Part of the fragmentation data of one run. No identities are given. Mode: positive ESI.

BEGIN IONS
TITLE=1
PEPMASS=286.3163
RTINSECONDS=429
98.1025 16
105.0725 20
141.1638 15
153.8343 15
174.1352 15
214.9300 19
218.9579 21
228.1498 20
240.8890 16
254.0536 18
268.3008 24
269.0910 15
284.2946 11
284.3296 100
END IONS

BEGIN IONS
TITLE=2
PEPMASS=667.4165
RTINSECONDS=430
68.0073 6
109.0594 5
113.0591 6
117.0662 6
121.1015 5
155.1033 6
195.0986 7
209.0821 6
233.1310 5
239.1345 6
243.9351 5
244.0688 6
257.2455 5
267.9984 6
271.1518 5
331.1871 6
343.2160 5
345.2381 100
346.2434 29
347.9282 5
348.2902 8
361.2340 12
375.2541 5
393.8802 5
429.2465 5
432.2785 5
454.3910 6
469.2839 5
483.3748 5
489.3531 5
498.7671 6
607.3627 6
663.4210 6
663.4697 6
664.3928 5
665.3011 5
END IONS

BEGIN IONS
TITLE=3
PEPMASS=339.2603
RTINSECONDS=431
107.0862 2
108.0598 2
123.0454 2
125.0952 3
133.0988 3
147.1158 2
153.0855 3
169.1212 3
177.1270 4
189.1207 2
195.1438 2
199.1298 4
265.2166 3
275.1986 11
276.2050 3
293.2095 100
294.2137 25
294.2589 3
295.2107 3
295.2400 2
296.1794 2
313.2045 2
321.2423 10
337.2352 3
END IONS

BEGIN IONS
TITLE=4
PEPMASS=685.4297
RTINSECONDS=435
145.0470 7
165.0922 4
191.1516 5
211.0903 17
228.1287 5
240.2450 5
285.2428 6
301.0901 5
313.2759 23
344.2266 9
345.2396 67
346.2433 23
348.2850 12
349.2871 6
361.2321 100
362.2378 27
363.2381 6
367.2166 5
385.1872 5
387.1193 4
429.1722 36
430.1828 6
457.2082 4
469.2666 6
478.3470 5
483.3792 5
484.3669 5
497.3066 47
498.3121 27
498.9034 4
507.3696 13
523.3558 9
555.3259 5
618.4293 4
682.9116 5
683.4342 17
END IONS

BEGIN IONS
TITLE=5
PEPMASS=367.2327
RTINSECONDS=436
123.0388 65
143.0858 63
151.0672 57
165.1229 75
187.0599 66
225.0787 65
263.1494 56
276.2026 65
289.1282 82
293.2104 56
320.8555 57
321.2299 53
323.2915 53
327.2040 59
327.9316 74
329.0499 72
351.1878 59
352.8982 59
365.1330 53
365.2601 100
365.2911 60
365.3177 59
END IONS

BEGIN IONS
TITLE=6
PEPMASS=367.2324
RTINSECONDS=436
143.0002 89
143.0882 77
144.0875 88
145.1023 71
158.8613 70
161.1321 79
183.1338 77
199.9405 73
200.1151 71
204.1444 77
209.1426 79
215.1724 77
223.0649 84
226.0863 68
226.1311 73
233.0927 84
235.1381 77
236.0607 73
259.2286 70
283.0989 66
297.0846 68
300.9530 71
301.1913 93
301.2155 93
306.2589 70
323.1880 71
324.3232 68
335.1653 68
335.6610 98
337.1724 68
353.2051 66
359.0870 82
364.2346 66
365.1664 100
365.1995 79
365.2621 95
END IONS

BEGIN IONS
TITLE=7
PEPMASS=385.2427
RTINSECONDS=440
129.0657 49
146.0814 36
152.0836 54
167.1489 50
172.1233 56
178.0672 43
178.1920 46
184.1282 39
192.1097 39
193.0073 49
193.0571 62
195.1025 54
216.1096 43
217.0967 55
225.1316 54
230.0407 34
231.7585 44
258.1554 100
259.0896 40
286.1667 54
299.1571 88
300.1580 46
300.2097 36
301.1312 37
302.2166 41
313.2809 35
325.1789 35
339.1838 35
341.3169 40
345.2072 35
367.2124 54
367.3009 42
371.2288 43
371.2556 36
382.2578 48
383.2111 86
END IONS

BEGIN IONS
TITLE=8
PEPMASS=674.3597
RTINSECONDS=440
133.0632 6
164.8973 6
179.1041 9
183.0979 6
184.0741 6
193.1151 9
209.1149 5
223.1292 6
226.9518 6
234.1547 12
235.1311 28
239.1198 9
250.1247 6
257.1367 15
263.1578 32
274.1841 13
279.1599 6
315.1900 25
337.0919 6
337.2338 96
338.2358 16
339.1985 9
341.2049 6
343.2277 16
351.1865 6
353.1660 6
359.2150 32
361.2335 100
362.2358 27
409.2047 7
437.1028 7
442.2527 6
495.3640 19
496.3662 6
642.9021 6
662.6470 7
END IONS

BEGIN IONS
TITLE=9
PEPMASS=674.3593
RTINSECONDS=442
133.0602 6
137.0972 5
148.1140 4
155.1023 4
178.1097 4
193.1169 5
194.1255 9
234.1555 10
235.1266 5
239.1298 13
244.1363 4
257.1356 10
263.1580 17
265.9746 4
275.1583 18
275.2167 4
313.2802 5
314.1822 5
314.2688 4
315.1889 26
316.1843 6
337.2320 60
338.2378 12
343.2214 20
344.2264 8
348.6958 4
359.2158 15
360.2160 5
361.2326 100
362.2385 24
424.2535 4
432.2284 4
448.1952 4
495.3636 28
496.3668 10
508.7492 4
END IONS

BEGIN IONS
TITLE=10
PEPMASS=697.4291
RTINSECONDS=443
121.0228 12
155.1059 22
185.0403 13
190.1021 13
201.0086 13
218.1636 13
239.1317 13
262.1852 13
263.1679 13
275.1575 99
276.1639 25
292.1585 18
307.1967 13
309.1603 13
313.2726 26
315.1917 19
319.2229 19
320.2305 15
338.2393 14
343.2286 25
359.2204 25
360.2270 13
361.2345 100
361.3006 13
362.2378 43
381.1910 21
385.2356 46
387.2144 15
441.1755 52
475.3486 17
476.3211 13
497.3075 56
498.3230 17
515.3359 13
539.3987 17
695.3561 17
END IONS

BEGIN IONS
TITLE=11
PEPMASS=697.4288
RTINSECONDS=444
186.1251 11
204.1390 15
216.1431 13
223.1306 12
235.1330 14
251.1975 11
257.2427 12
275.1596 15
285.2418 23
286.2492 13
299.1331 11
306.1305 14
319.2216 100
320.2303 14
331.2276 11
337.2314 30
343.2241 15
353.1606 13
357.2042 15
361.2325 41
362.2367 18
381.1874 15
382.2016 13
382.2688 13
385.2347 41
405.2733 18
405.7239 11
406.3491 11
439.3284 15
441.1698 21
447.1954 11
497.3098 26
498.3085 20
508.2943 12
694.4193 12
695.3951 24
END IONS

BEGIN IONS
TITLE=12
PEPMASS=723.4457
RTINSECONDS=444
153.9161 31
163.1191 30
211.2047 32
213.1252 34
257.2555 30
266.9052 36
284.1552 33
286.2357 30
302.1665 35
311.3025 42
314.2742 46
319.2220 83
331.1624 36
337.2361 47
343.1451 33
343.2198 80
355.2846 30
359.2215 31
361.2278 31
367.2344 33
367.2955 32
405.2590 38
424.8998 31
425.2711 42
453.1751 35
469.2767 100
471.2875 32
479.3867 38
481.3781 33
495.2254 54
530.2443 30
544.1013 35
557.4224 35
561.3895 30
571.7991 36
719.4808 32
END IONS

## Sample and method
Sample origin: Cyanobacteria
MS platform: maXis
Preparation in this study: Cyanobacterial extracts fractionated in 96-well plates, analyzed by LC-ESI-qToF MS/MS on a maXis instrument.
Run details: method: LC-ESI-qToF MS/MS, maXis
Project: Cyanobacteria
